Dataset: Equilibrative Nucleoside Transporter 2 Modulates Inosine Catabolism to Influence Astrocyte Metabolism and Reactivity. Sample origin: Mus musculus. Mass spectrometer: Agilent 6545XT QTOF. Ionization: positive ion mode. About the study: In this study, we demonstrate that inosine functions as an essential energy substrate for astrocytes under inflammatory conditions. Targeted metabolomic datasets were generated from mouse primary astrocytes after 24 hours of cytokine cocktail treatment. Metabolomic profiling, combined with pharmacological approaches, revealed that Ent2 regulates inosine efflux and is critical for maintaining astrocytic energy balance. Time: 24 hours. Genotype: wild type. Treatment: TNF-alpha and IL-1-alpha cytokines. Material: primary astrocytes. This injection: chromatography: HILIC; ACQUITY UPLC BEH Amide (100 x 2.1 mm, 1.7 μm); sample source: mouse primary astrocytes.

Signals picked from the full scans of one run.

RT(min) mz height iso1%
0.47 142.122 3.1e2 -
0.48 169.133 3.6e2 -
0.49 112.076 3.5e2 -
0.49 84.996 2.5e2 -
0.50 425.362 2.9e2 -
0.50 266.865 3.2e2 -
0.51 155.070 2.9e2 -
0.52 180.979 3.5e2 -
0.55 169.086 3.3e2 -
0.55 99.044 4.1e2 -
0.55 199.192 3.0e2 -
0.58 109.064 3.6e2 -
0.59 180.978 3.8e2 -
0.59 127.075 3.1e2 -
0.59 82.065 3.1e2 -
0.61 126.021 4.1e2 -
0.61 78.956 2.7e2 -
0.62 101.060 3.1e2 -
0.65 266.865 3.7e2 -
0.65 393.286 3.3e2 -
0.65 146.925 2.6e2 -
0.67 123.055 3.5e2 -
0.67 274.910 3.5e2 -
0.67 99.044 3.2e2 -
0.69 449.358 3.5e2 -
0.69 119.087 3.2e2 -
0.70 183.102 3.2e2 -
0.73 112.095 5.5e2 -
0.75 425.362 3.0e2 -
0.75 266.865 2.9e2 -
0.77 140.002 4.4e2 -
0.77 121.101 3.4e2 -
0.78 109.101 4.9e2 -
0.78 225.131 4.8e2 -
0.79 184.180 3.3e2 -
0.80 675.260 1.3e3 -
0.80 124.076 5.7e2 -
0.80 659.286 1.3e3 -
0.80 501.085 1.1e3 -
0.80 752.403 7.1e2 -
0.80 702.211 5.1e2 70
0.80 126.022 3.4e2 -
0.81 628.193 1.5e3 43
0.81 444.379 1.1e3 -
0.81 859.382 1.1e3 -
0.81 548.299 9.7e2 -
0.81 686.357 9.3e2 -
0.81 537.148 7.0e2 38
0.82 389.111 1.5e3 35
0.82 307.165 1.4e3 -
0.82 502.316 1.3e3 -
0.82 485.289 1.1e3 -
0.82 437.193 7.6e2 -
0.82 355.069 7.3e2 -
0.82 149.024 7.1e2 -
0.82 193.061 6.8e2 -
0.82 313.274 6.4e2 -
0.83 292.201 1.3e3 -
0.83 392.253 1.2e3 -
0.84 251.999 1.4e3 -
0.84 135.081 1.3e3 -
0.84 604.944 1.2e3 -
0.84 281.137 1.0e3 -
0.84 840.905 7.7e2 -
0.84 107.086 5.5e2 -
0.84 836.911 3.9e2 -
0.85 485.964 1.2e3 -
0.85 719.929 1.2e3 -
0.85 372.976 9.2e2 -
0.85 957.887 8.1e2 -
0.85 1074.869 7.9e2 -
0.85 489.958 7.4e2 -
0.85 253.997 6.4e2 -
0.85 606.940 4.8e2 -
0.85 142.122 4.2e2 -
0.85 842.902 3.9e2 -
0.85 1191.852 3.4e2 -
0.85 387.192 8.3e2 -
0.85 602.946 6.4e2 -
0.85 1072.872 5.1e2 -
0.86 102.128 3.9e2 -
0.87 725.920 7.5e2 -
0.88 955.890 7.5e2 -
0.88 1076.867 5.9e2 -
0.88 142.035 5.6e2 -
0.88 138.127 3.8e2 -
0.89 332.330 1.1e3 -
0.90 190.126 4.4e2 -
0.90 961.882 2.7e2 -
0.91 284.331 6.5e2 -
0.91 959.884 5.0e2 -
0.92 838.908 7.8e2 -
0.92 402.357 7.6e2 -
0.92 564.357 7.4e2 -
0.93 432.279 1.3e3 -
0.93 388.254 1.2e3 -
0.93 273.166 1.1e3 -
0.93 476.305 8.1e2 -
0.93 520.332 7.0e2 -
0.93 608.383 5.4e2 -
0.94 327.200 5.5e2 -
0.94 349.182 5.4e2 -
0.95 124.025 1.3e3 -
0.95 344.227 9.0e2 -
0.95 143.018 6.7e2 -
0.95 82.998 1.5e3 -
0.95 305.157 7.4e2 -
0.95 398.240 5.2e2 -
0.95 163.959 4.3e2 -
0.95 158.996 4.0e2 -
0.95 138.910 3.6e2 -
0.96 434.311 9.2e2 -
0.96 104.107 8.6e2 -
0.96 83.999 3.5e2 -
0.97 141.109 1.0e3 -
0.97 261.130 8.7e2 -
0.97 101.008 6.4e2 -
0.97 124.076 4.1e2 -
0.97 179.937 3.5e2 -
0.98 194.117 1.1e3 -
0.98 152.070 4.8e2 -
0.99 473.263 5.8e2 -
0.99 105.954 4.2e2 -
0.99 271.176 4.0e2 -
0.99 180.102 2.9e2 -
1.00 215.223 1.4e3 -
1.00 300.201 4.0e2 -
1.00 139.093 3.9e2 -
1.00 255.003 3.2e2 -
1.00 112.076 3.0e2 -
1.00 203.223 9.5e2 -
1.00 146.164 7.7e2 -
1.00 129.138 6.6e2 -
1.01 217.104 9.8e2 -
1.01 227.186 8.7e2 -
1.01 158.165 2.7e2 -
1.02 116.071 3.4e2 -
1.04 222.112 3.9e2 -
1.05 387.192 2.6e2 -
1.05 99.055 2.4e2 -
1.06 228.194 3.2e2 -
1.08 315.976 4.1e2 -
1.10 227.223 1.0e3 -
1.10 112.076 3.1e2 -
1.10 395.290 2.5e2 -
1.12 139.088 6.7e2 -
1.12 118.122 3.5e2 -
1.12 87.044 2.7e2 -
1.13 283.174 1.3e3 -
1.13 143.082 3.5e2 -
1.14 89.059 1.4e3 -
1.14 227.181 6.4e2 -
1.14 90.935 3.1e2 -
1.15 187.053 1.4e3 -
1.15 366.000 1.1e3 -
1.15 286.997 8.1e2 -
1.15 157.096 8.0e2 -
1.15 202.179 7.4e2 -
1.15 402.071 3.5e2 -
1.15 386.083 3.3e2 -
1.15 171.149 3.1e2 -
1.17 399.346 6.4e2 -
1.18 251.981 2.9e2 -
1.19 281.137 2.9e2 -
1.20 111.044 4.5e2 -
1.20 135.081 4.2e2 -
1.20 166.060 3.3e2 -
1.20 444.403 2.5e2 -
1.20 59.060 9.3e2 -
1.20 427.377 8.2e2 -
1.20 151.112 3.3e2 -
1.20 576.301 2.9e2 -
1.21 728.878 6.9e2 -
1.21 209.154 3.9e2 -
1.22 59.049 8.6e2 -
1.22 181.123 5.8e2 -
1.22 492.916 5.8e2 -
1.22 724.883 4.4e2 -
1.22 251.185 3.3e2 -
1.22 267.157 2.9e2 -
1.23 726.881 9.4e2 -
1.23 109.101 7.8e2 -
1.23 373.937 7.0e2 -
1.23 93.070 6.4e2 -
1.23 389.911 5.0e2 -
1.23 391.908 5.0e2 -
1.23 211.133 5.0e2 -
1.23 490.919 4.3e2 -
1.23 730.874 4.0e2 -
1.23 725.920 3.9e2 -
1.23 141.110 3.9e2 -
1.23 193.123 3.8e2 -
1.23 101.040 3.3e2 -
1.23 269.247 3.2e2 -
1.23 377.931 3.1e2 -
1.23 838.908 3.0e2 -
1.24 139.972 1.0e3 -
1.24 157.943 5.8e2 -
1.24 222.149 5.6e2 -
1.24 208.169 5.5e2 -
